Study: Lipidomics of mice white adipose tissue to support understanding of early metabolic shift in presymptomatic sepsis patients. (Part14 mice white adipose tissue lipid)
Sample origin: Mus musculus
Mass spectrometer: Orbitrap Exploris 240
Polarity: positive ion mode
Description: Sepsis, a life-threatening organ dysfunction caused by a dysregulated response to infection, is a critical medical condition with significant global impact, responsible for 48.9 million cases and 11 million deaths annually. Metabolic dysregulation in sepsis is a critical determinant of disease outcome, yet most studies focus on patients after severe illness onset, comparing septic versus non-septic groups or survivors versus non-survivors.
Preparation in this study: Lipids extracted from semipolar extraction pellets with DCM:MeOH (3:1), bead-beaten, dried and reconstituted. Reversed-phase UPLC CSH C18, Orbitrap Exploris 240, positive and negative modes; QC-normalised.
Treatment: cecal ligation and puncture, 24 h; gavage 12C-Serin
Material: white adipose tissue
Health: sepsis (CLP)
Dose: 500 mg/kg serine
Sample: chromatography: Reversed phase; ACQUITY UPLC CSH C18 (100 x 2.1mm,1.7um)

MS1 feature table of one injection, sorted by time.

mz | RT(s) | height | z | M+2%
1002.848 | 948 | 3.1e5 | - | -
777.233 | 948 | 2.1e5 | - | -
925.725 | 949 | 2.0e6 | 1 | 20
976.832 | 949 | 1.9e6 | 1 | 31
948.800 | 949 | 1.4e6 | 1 | -
946.786 | 949 | 1.3e6 | - | -
962.818 | 949 | 1.1e6 | 1 | -
859.755 | 949 | 4.5e5 | - | -
796.740 | 949 | 3.2e5 | - | -
908.656 | 949 | 2.5e5 | - | -
907.654 | 949 | 2.1e5 | - | -
858.750 | 949 | 5.0e5 | - | -
911.666 | 949 | 2.8e5 | - | -
637.017 | 950 | 5.4e5 | 2 | -
884.769 | 951 | 1.0e6 | 1 | -
934.673 | 951 | 5.6e5 | - | -
937.679 | 951 | 4.0e5 | - | -
866.780 | 951 | 2.6e5 | - | -
943.698 | 952 | 1.1e6 | 1 | -
217.692 | 952 | 4.2e5 | - | -
361.366 | 952 | 3.9e5 | - | -
217.942 | 952 | 2.9e5 | - | -
614.484 | 952 | 2.7e5 | - | -
1276.350 | 953 | 9.8e5 | 1 | 88
1334.416 | 953 | 6.8e5 | - | -
989.282 | 953 | 2.7e6 | 2 | -
482.405 | 953 | 4.9e5 | - | -
242.121 | 953 | 3.0e5 | - | -
960.687 | 954 | 7.1e5 | - | -
274.274 | 954 | 2.6e5 | - | -
897.864 | 955 | 1.1e6 | - | -
203.081 | 955 | 9.2e5 | - | -
224.189 | 955 | 4.7e5 | - | -
224.447 | 955 | 4.5e5 | - | -
966.849 | 955 | 2.1e6 | 1 | -
911.785 | 955 | 1.2e6 | - | -
969.714 | 955 | 1.1e6 | 1 | -
963.695 | 955 | 7.2e5 | - | -
224.196 | 955 | 5.7e5 | - | -
227.451 | 955 | 5.5e5 | - | -
